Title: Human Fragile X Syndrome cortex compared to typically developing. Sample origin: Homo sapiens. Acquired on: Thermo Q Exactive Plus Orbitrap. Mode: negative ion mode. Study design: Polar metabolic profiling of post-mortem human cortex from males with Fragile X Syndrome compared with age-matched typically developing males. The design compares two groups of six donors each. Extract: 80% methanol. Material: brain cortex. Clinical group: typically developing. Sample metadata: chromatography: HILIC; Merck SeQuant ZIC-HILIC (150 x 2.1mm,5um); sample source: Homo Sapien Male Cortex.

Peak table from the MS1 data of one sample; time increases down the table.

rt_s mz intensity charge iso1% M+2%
222 119.060 7.2e4 - - -
222 184.062 7.2e4 - - -
222 210.078 7.0e4 - - -
222 202.073 6.7e4 - - -
222 161.082 6.6e4 - - -
222 216.089 6.5e4 - - -
222 201.077 6.4e4 - - -
222 174.077 6.3e4 - - -
222 190.073 6.2e4 - - -
222 116.024 6.1e4 - - -
222 228.089 5.9e4 - - -
222 200.094 5.2e4 - - -
222 212.094 5.1e4 - - -
222 158.071 5.0e4 - - -
222 164.082 4.4e4 - - -
222 191.057 4.2e4 - - -
222 230.105 4.0e4 - - -
222 243.100 3.8e4 - - -
222 242.105 3.7e4 - - -
222 204.913 3.6e4 - - -
222 204.088 3.6e4 - - -
222 239.105 3.6e4 - - -
222 188.057 3.6e4 - - -
223 91.029 2.8e5 - - -
223 148.051 2.1e5 - - -
223 134.035 1.9e5 - - -
223 163.062 1.4e5 - - -
223 136.051 1.3e5 - - -
223 122.035 1.1e5 - - -
223 93.008 6.5e4 - - -
225 145.051 3.6e5 - - -
225 128.034 3.4e5 - - -
225 150.066 1.5e5 - - -
225 123.055 1.4e5 - - -
225 82.040 1.3e5 - - -
225 124.051 1.1e5 - - -
225 110.035 9.3e4 - - -
225 107.024 9.2e4 - - -
225 114.018 8.3e4 - - -
225 177.077 7.1e4 - - -
225 108.055 5.5e4 - - -
225 96.008 5.0e4 - - -
225 152.046 4.8e4 - - -
225 138.055 4.1e4 - - -
226 116.071 2.9e5 1 6 -
226 149.046 1.1e5 - - -
226 138.066 6.0e4 - - -
226 150.030 4.0e4 - - -
226 164.046 3.9e4 - - -
227 103.039 2.4e5 - - -
227 154.946 6.0e4 - - -
228 255.089 2.0e5 - - -
229 76.969 3.7e5 - - -
229 168.066 1.8e5 1 11 -
229 238.108 6.3e4 - - -
229 119.975 4.6e4 - - -
229 283.083 3.9e4 - - -
230 177.022 3.5e5 1 10 -
230 133.991 1.9e5 - - -
230 125.035 7.7e4 - - -
230 126.055 3.7e4 - - -
232 80.964 9.3e4 - - -
232 611.043 6.0e4 - - -
232 604.035 4.6e4 - - -
232 610.792 4.5e4 - - -
232 310.116 3.9e4 - - -
233 227.140 9.7e4 - - -
235 158.045 6.4e4 - - -
235 210.044 4.2e4 - - -
235 611.294 3.9e4 - - -
235 603.784 3.8e4 1 39 -
236 91.029 2.6e5 - - -
236 92.024 1.6e5 - - -
236 251.104 9.0e4 1 14 -
236 99.019 7.3e4 - - -
236 95.024 6.5e4 - - -
236 96.055 5.1e4 - - -
236 111.055 4.9e4 - - -
236 134.071 4.9e4 - - -
236 133.040 4.8e4 - - -
236 202.073 4.5e4 - - -
236 123.019 4.0e4 - - -
236 116.024 3.9e4 - - -
238 133.001 6.9e4 - - -
238 111.015 5.5e4 - - -
239 114.055 3.8e5 - - -
239 116.927 8.9e4 - - -
239 166.050 4.3e4 - - -
239 156.066 4.1e4 - - -
240 170.996 1.6e5 - - -
241 246.008 1.4e5 1 13 9
242 187.108 3.9e5 - - -
242 267.146 1.3e5 - - -
242 151.012 8.0e4 - - -
242 112.016 6.4e4 - - -
242 172.994 5.6e4 - - -
243 131.035 1.7e5 - - -
243 204.066 1.5e5 - - -
243 115.039 9.2e4 - - -
243 287.125 6.9e4 1 19 -
